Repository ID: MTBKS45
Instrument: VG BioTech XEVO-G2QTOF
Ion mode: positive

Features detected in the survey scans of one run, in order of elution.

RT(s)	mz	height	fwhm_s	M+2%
385	199.992	3.7e2	1	-
385	137.988	5.0e2	3	-
385	159.965	3.8e2	3	-
385	184.963	3.4e2	1	-
386	111.985	4.5e2	1	-
386	156.968	4.6e2	2	-
386	186.982	4.0e2	1	-
386	90.506	7.5e2	3	-
387	171.150	3.5e2	1	-
387	174.956	3.4e2	1	-
387	154.992	6.0e2	1	-
387	90.509	4.9e2	1	-
388	96.962	3.7e2	2	-
388	154.990	5.2e2	2	-
388	199.990	4.7e2	2	-
389	98.513	4.1e2	1	-
389	241.884	3.6e2	1	-
389	159.962	4.3e2	1	-
390	524.265	4.1e2	2	-
390	436.235	4.5e2	1	-
390	159.965	4.5e2	1	-
390	90.510	3.8e2	2	-
390	113.018	3.8e2	3	-
391	241.884	3.7e2	2	-
391	171.150	4.5e2	2	-
391	186.982	3.5e2	3	-
391	110.523	5.6e2	0	-
391	130.009	3.5e2	1	-
391	91.505	3.3e2	1	-
391	436.231	3.5e2	1	-
391	154.992	5.3e2	4	-
392	137.989	4.9e2	1	-
392	128.953	7.3e2	1	-
392	111.522	7.5e2	4	-
392	158.004	4.6e2	7	-
392	199.989	6.8e2	4	-
393	90.509	5.9e2	1	-
393	156.967	4.1e2	4	-
393	171.152	3.4e2	1	-
393	110.522	4.1e2	2	-
393	111.986	3.8e2	2	-
394	139.989	5.6e2	3	-
394	98.513	4.4e2	1	-
394	113.018	5.9e2	1	-
394	112.522	3.3e2	1	-
395	158.003	4.6e2	3	-
395	156.965	4.6e2	2	-
396	186.982	3.9e2	2	-
396	141.985	4.4e2	0	-
397	91.503	4.3e2	1	-
397	113.964	5.7e2	8	-
397	98.513	3.9e2	1	-
398	241.885	3.6e2	1	-
398	90.508	7.3e2	1	-
398	112.517	3.4e2	2	-
399	113.965	4.3e2	2	-
399	102.129	3.8e2	1	-
399	159.962	4.0e2	2	-
400	171.150	4.1e2	2	-
400	91.505	4.4e2	2	-
401	113.018	5.3e2	1	-
401	154.991	7.5e2	8	-
401	159.966	4.1e2	1	-
401	171.149	3.6e2	1	-
401	186.983	3.4e2	1	-
402	96.961	4.8e2	1	-
402	111.986	3.6e2	2	-
402	110.522	4.7e2	2	-
402	112.519	5.5e2	1	-
403	90.505	8.1e2	2	-
403	140.996	3.5e2	1	-
403	111.520	4.2e2	1	-
403	157.999	4.2e2	2	-
403	113.020	5.7e2	1	-
403	159.964	5.0e2	2	-
403	223.990	3.4e2	1	-
404	186.984	3.3e2	2	-
404	156.967	4.3e2	7	-
404	241.885	3.9e2	5	-
404	158.005	4.9e2	7	-
405	111.985	3.6e2	1	-
405	174.954	3.4e2	1	-
405	199.985	5.0e2	3	-
405	113.965	5.0e2	6	-
405	96.962	4.0e2	3	-
405	99.514	3.4e2	0	-
405	199.989	6.3e2	7	-
407	141.985	4.6e2	2	-
407	116.072	8.2e2	5	-
407	98.512	4.2e2	3	-
407	158.002	4.3e2	1	-
407	113.017	4.0e2	1	-
408	241.882	3.6e2	3	-
408	110.520	4.7e2	1	-
408	158.005	3.4e2	1	-
408	91.503	3.9e2	1	-
408	182.967	4.0e2	1	-
408	171.992	4.4e2	1	-
408	137.990	3.6e2	1	-
408	137.987	5.0e2	1	-
